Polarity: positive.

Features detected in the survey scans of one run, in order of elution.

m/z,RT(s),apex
213.123,203,6.5e4
170.064,203,5.6e4
153.066,203,5.4e4
271.074,205,3.3e5
219.097,205,2.6e5
207.074,205,1.2e5
156.077,205,7.7e4
176.139,205,6.1e4
193.002,205,5.7e4
214.071,206,3.6e5
399.112,206,9.5e4
116.071,206,6.2e4
289.072,208,4.2e5
288.076,208,1.0e5
131.034,208,6.8e4
273.071,208,6.6e4
150.076,209,1.8e5
168.066,209,1.8e5
180.075,209,1.4e5
111.055,209,7.2e4
514.083,209,7.1e4
150.055,209,5.4e4
101.071,211,1.9e5
176.092,211,1.3e5
150.113,211,9.8e4
523.206,211,8.5e4
375.120,211,5.4e4
745.557,211,5.0e4
130.060,211,4.9e4
186.076,212,2.2e5
174.076,212,1.8e5
156.066,212,6.0e4
231.097,214,2.9e5
271.092,214,1.9e5
432.237,214,5.3e4
243.097,215,1.4e5
217.064,215,1.2e5
234.133,215,6.3e4
422.157,215,5.6e4
180.078,217,3.7e5
340.104,217,1.7e5
343.063,217,1.3e5
230.066,217,9.8e4
310.112,217,6.1e4
664.209,218,1.2e5
249.108,218,5.6e4
128.071,218,5.2e4
426.141,218,5.0e4
343.113,220,4.6e5
72.044,220,2.1e5
337.128,221,2.0e5
213.087,221,1.0e5
180.072,221,1.0e5
123.092,221,5.1e4
646.180,223,9.3e4
147.092,223,7.6e4
253.111,223,6.3e4
95.024,223,5.4e4
201.056,223,5.0e4
180.022,224,2.0e5
488.178,224,1.3e5
442.099,224,8.7e4
516.173,224,8.5e4
172.080,224,7.4e4
155.107,224,6.4e4
129.102,224,5.5e4
228.232,224,5.4e4
180.095,226,4.7e5
180.093,226,3.9e5
632.183,226,2.9e5
250.092,226,9.2e4
231.124,226,7.5e4
283.064,226,6.7e4
366.120,227,2.6e5
686.192,227,1.1e5
672.176,227,1.0e5
631.186,227,9.2e4
365.123,227,7.2e4
509.130,227,7.0e4
240.142,227,5.2e4
650.194,229,2.4e5
249.071,229,1.1e5
200.092,229,1.0e5
88.039,229,8.9e4
74.060,229,8.7e4
542.153,229,7.9e4
280.136,229,7.3e4
157.091,229,7.0e4
537.166,229,7.0e4
256.175,229,5.2e4
72.044,230,2.5e5
356.135,230,1.4e5
280.102,230,9.4e4
384.130,230,8.1e4
226.118,230,6.1e4
180.080,232,5.0e5
215.103,232,3.5e5
368.135,232,1.3e5
126.055,232,1.1e5
302.070,232,7.1e4
574.178,232,7.0e4
205.086,232,6.7e4
393.131,232,6.2e4
541.217,232,5.5e4
284.060,233,2.5e5
139.087,233,1.4e5
421.077,233,1.1e5
220.081,235,3.2e5
181.084,235,2.6e5
206.083,235,1.6e5
169.097,235,7.7e4
531.053,235,7.0e4
99.055,235,6.3e4
415.211,235,6.3e4
72.044,238,2.5e5
287.087,238,1.8e5
143.087,238,1.3e5
180.100,238,1.3e5
403.044,238,1.2e5
544.168,238,1.1e5
112.039,238,9.9e4
189.059,238,7.1e4
409.052,238,5.4e4
197.056,238,4.4e4
618.167,239,2.0e5
420.094,239,2.0e5
189.039,239,1.7e5
180.024,239,1.6e5
481.195,239,1.6e5
233.046,239,1.5e5
491.150,239,9.1e4
114.055,239,8.2e4
266.087,239,7.9e4
468.151,239,7.4e4
426.141,239,5.6e4
656.164,241,1.1e5
214.119,241,9.1e4
949.164,241,7.6e4
508.075,241,7.1e4
180.113,241,6.9e4
255.061,241,5.6e4
224.128,241,5.6e4
125.090,241,5.2e4
509.071,242,2.4e5
138.056,242,2.2e5
144.079,242,1.4e5
465.152,242,8.8e4
590.173,242,8.4e4
180.102,242,6.5e4
495.130,242,5.1e4
492.100,244,4.2e5
137.035,244,1.9e5
497.142,244,1.3e5
180.066,244,1.2e5
143.077,244,1.1e5
477.044,244,1.1e5
396.113,244,1.0e5
518.187,244,7.5e4
286.079,244,7.4e4
587.221,245,4.2e5
460.074,245,1.6e5
473.264,245,8.7e4
541.217,245,8.0e4
394.115,245,7.6e4
721.140,245,7.3e4
505.168,247,5.0e5
257.076,247,4.5e5
203.054,247,3.9e5
167.045,247,2.6e5
530.079,247,1.6e5
496.128,247,1.2e5
504.172,247,1.1e5
488.105,247,8.7e4
661.120,247,7.8e4
287.056,247,7.7e4
514.083,247,7.3e4
198.076,247,6.9e4
344.045,248,3.5e5
386.073,248,2.3e5
403.065,248,1.7e5
674.174,248,1.3e5
84.508,248,1.3e5
679.130,248,1.2e5
383.217,248,7.9e4
276.071,248,6.9e4
529.082,248,6.9e4
700.153,250,1.3e5
143.034,250,1.2e5
218.139,250,1.1e5
447.105,250,1.0e5
548.071,250,9.6e4
87.399,250,9.0e4
394.097,250,7.4e4
642.148,250,6.3e4
128.034,250,5.6e4
574.068,251,1.5e5
191.066,251,1.0e5
160.097,251,7.9e4
612.137,251,6.4e4
632.147,253,1.2e5
229.199,253,7.4e4
236.076,253,6.7e4
427.108,254,4.4e5
347.077,254,3.1e5
586.141,254,1.4e5
485.129,254,1.3e5
572.162,254,1.1e5
183.076,254,1.1e5
506.171,254,1.0e5
278.087,254,1.0e5
158.190,254,9.7e4
306.081,254,9.7e4
705.109,254,8.9e4
447.034,254,8.2e4
193.090,254,7.7e4
242.100,254,6.2e4
614.154,254,6.0e4
441.139,256,3.9e5
431.060,256,3.2e5
412.088,256,1.7e5
301.102,256,1.7e5
837.617,256,1.5e5
833.587,256,1.5e5
718.164,256,1.3e5
723.120,256,1.3e5
202.107,256,1.2e5
568.130,256,9.3e4
313.175,256,9.2e4
310.094,256,6.4e4
454.099,257,2.7e5
261.108,257,2.1e5
155.045,257,1.9e5
600.122,257,1.7e5
747.572,257,1.6e5
476.053,257,1.6e5
453.103,257,1.4e5
586.225,257,1.3e5
430.063,257,1.1e5
187.041,257,9.8e4
856.582,257,9.0e4
222.061,257,8.7e4
382.079,257,8.4e4
157.013,257,8.0e4
207.124,257,7.4e4
573.071,257,7.0e4
190.050,257,6.3e4
205.034,259,5.0e5
241.154,259,3.4e5
347.108,259,2.6e5
491.024,259,2.3e5
311.037,259,2.3e5
813.618,259,2.2e5
752.556,259,2.2e5
774.598,259,2.1e5
569.210,259,1.6e5
84.508,259,1.6e5
261.000,259,1.4e5
491.081,259,1.4e5
770.601,259,1.2e5
527.153,259,1.2e5
770.564,259,1.2e5
484.110,259,1.2e5
440.084,259,1.1e5
87.399,259,1.1e5
748.614,259,1.0e5
508.194,259,9.4e4
384.771,259,8.6e4
441.124,259,7.9e4
658.143,259,7.6e4
520.187,259,7.0e4
424.089,260,4.5e5
834.599,260,2.7e5
266.067,260,1.5e5
423.092,260,1.3e5
193.083,260,1.1e5
422.022,260,1.1e5
854.567,260,1.0e5
718.537,260,8.8e4
796.582,260,8.8e4
246.061,260,8.4e4
221.121,262,4.2e5
474.053,262,2.2e5
512.142,262,1.7e5
375.072,262,1.1e5
166.079,262,9.1e4
724.526,262,8.6e4
636.193,263,4.1e5
399.113,263,3.6e5
706.537,263,2.9e5
472.097,263,2.5e5
806.568,263,2.3e5
467.131,263,2.2e5
556.131,263,1.8e5
795.607,263,1.8e5
830.568,263,1.7e5
772.582,263,1.6e5
343.048,263,1.2e5
705.582,263,1.1e5
701.558,263,1.1e5
775.638,263,9.1e4
377.262,263,7.2e4
248.113,263,6.4e4
614.194,265,3.9e5
574.157,265,3.6e5
530.168,265,3.0e5
644.204,265,1.6e5
596.184,265,1.5e5
180.080,265,1.3e5
354.103,265,1.2e5
745.592,265,9.0e4
617.187,265,8.8e4
296.114,266,3.6e5
604.168,266,2.3e5
613.196,266,1.5e5
243.183,266,1.2e5
634.177,266,1.0e5
190.086,266,9.7e4
584.184,267,5.0e5
540.195,267,4.8e5
627.176,267,4.0e5
783.571,267,3.8e5
217.140,267,2.8e5
529.169,267,2.0e5
450.141,267,1.9e5
617.150,267,1.9e5
730.537,267,1.7e5
524.371,267,1.6e5
152.108,267,1.5e5
118.065,267,1.5e5
583.187,267,1.5e5
207.113,267,1.4e5
149.060,267,1.3e5
215.139,267,1.3e5
756.551,267,1.3e5
463.158,267,1.3e5
586.159,267,1.3e5
630.189,267,1.2e5
780.552,267,1.2e5
635.196,267,1.1e5
87.399,267,1.1e5
171.103,267,1.0e5
858.597,267,1.0e5
625.247,267,9.3e4
229.154,267,9.1e4
91.054,267,8.8e4
114.073,267,8.7e4
420.201,267,8.3e4
334.094,267,8.3e4
792.589,267,8.2e4
87.623,267,8.0e4
573.161,267,8.0e4
321.081,267,7.7e4
84.620,267,7.6e4
339.151,267,7.3e4
624.167,267,6.7e4
568.189,269,4.8e5
111.081,269,3.7e5
618.185,269,3.7e5
836.614,269,3.0e5
832.584,269,2.8e5
158.090,269,2.7e5
140.079,269,2.6e5
660.236,269,2.4e5
600.216,269,2.4e5
261.071,269,2.4e5
131.049,269,2.0e5
627.212,269,1.9e5
645.222,269,1.8e5
744.553,269,1.7e5
772.619,269,1.7e5
543.184,269,1.5e5
567.192,269,1.5e5
166.094,269,1.4e5
590.190,269,1.4e5
103.054,269,1.3e5
815.634,269,1.3e5
775.602,269,1.1e5
704.521,269,1.1e5
393.083,269,1.0e5
668.203,269,1.0e5
541.216,269,9.9e4
187.180,269,9.2e4
98.077,269,8.8e4
502.084,269,8.8e4
133.050,269,8.3e4
557.166,269,7.7e4
558.164,270,2.4e5
199.116,270,1.9e5
174.107,270,1.9e5
539.199,270,1.2e5
720.586,270,1.0e5
663.099,270,1.0e5
271.064,270,7.8e4
411.113,272,4.5e5
176.120,272,2.4e5
368.099,272,2.1e5
556.189,272,1.8e5
773.586,272,9.0e4
282.118,273,4.8e5
160.043,273,4.2e5
